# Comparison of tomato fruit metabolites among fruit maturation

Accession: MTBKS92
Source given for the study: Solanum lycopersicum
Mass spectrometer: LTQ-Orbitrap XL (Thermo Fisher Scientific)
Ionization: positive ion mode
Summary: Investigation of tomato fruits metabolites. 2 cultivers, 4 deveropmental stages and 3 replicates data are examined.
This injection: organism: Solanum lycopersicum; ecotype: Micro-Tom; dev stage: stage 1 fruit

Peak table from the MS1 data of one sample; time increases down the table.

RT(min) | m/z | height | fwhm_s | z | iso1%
87.10 | 636.577 | 3.8e4 | 37 | 1 | 35
87.75 | 592.551 | 4.5e4 | 33 | - | -
88.07 | 694.619 | 4.6e4 | 37 | 1 | 47
88.33 | 144.982 | 1.7e5 | 76 | - | -
88.49 | 924.270 | 5.8e4 | 14 | 1 | 79
88.55 | 650.593 | 6.5e4 | 35 | 1 | 41
89.04 | 311.001 | 8.1e4 | 3227 | - | -
89.30 | 606.567 | 6.1e4 | 37 | 1 | 39
89.36 | 610.184 | 1.5e5 | 16 | 1 | 39
89.46 | 235.184 | 4.1e4 | 45 | 1 | 13
89.75 | 144.982 | 1.5e5 | 8 | - | -
89.98 | 680.480 | 7.4e4 | 18 | 1 | 40
90.01 | 663.454 | 6.6e4 | 18 | 1 | 43
90.04 | 562.540 | 4.3e4 | 35 | - | -
90.73 | 144.982 | 1.8e5 | 53 | - | -
91.09 | 235.177 | 4.9e4 | 14 | - | -
91.18 | 235.184 | 5.2e4 | 116 | - | -
91.70 | 144.982 | 1.5e5 | 27 | - | -
91.86 | 235.176 | 4.0e4 | 29 | - | -
92.51 | 684.203 | 6.8e4 | 19 | 1 | 45
93.06 | 144.982 | 1.5e5 | 118 | - | -
93.93 | 144.982 | 1.4e5 | 14 | - | -
94.65 | 235.184 | 4.2e4 | 72 | - | -
94.75 | 235.176 | 4.5e4 | 66 | - | -
95.30 | 144.982 | 1.5e5 | 146 | - | -
96.96 | 235.177 | 4.3e4 | 12 | - | -
97.02 | 235.184 | 5.5e4 | 8 | - | -
97.67 | 1123.678 | 2.8e5 | 737 | 1 | 67
97.77 | 1139.652 | 9.9e4 | 1199 | 1 | 68
97.83 | 144.982 | 2.0e5 | 69 | - | -
97.83 | 111.020 | 8.3e4 | 8 | - | -
97.83 | 139.988 | 7.6e4 | 11 | - | -
97.87 | 494.812 | 1.0e5 | 7 | - | -
97.87 | 1034.553 | 4.2e4 | 8 | - | -
97.87 | 1081.610 | 3.9e4 | 8 | 1 | 76
97.90 | 291.890 | 2.9e5 | 4 | - | -
97.90 | 223.988 | 2.5e5 | 18 | 1 | 7
97.90 | 207.018 | 2.3e5 | 6 | - | -
97.90 | 293.885 | 1.9e5 | 4 | - | -
97.90 | 112.520 | 1.2e5 | 6 | - | -
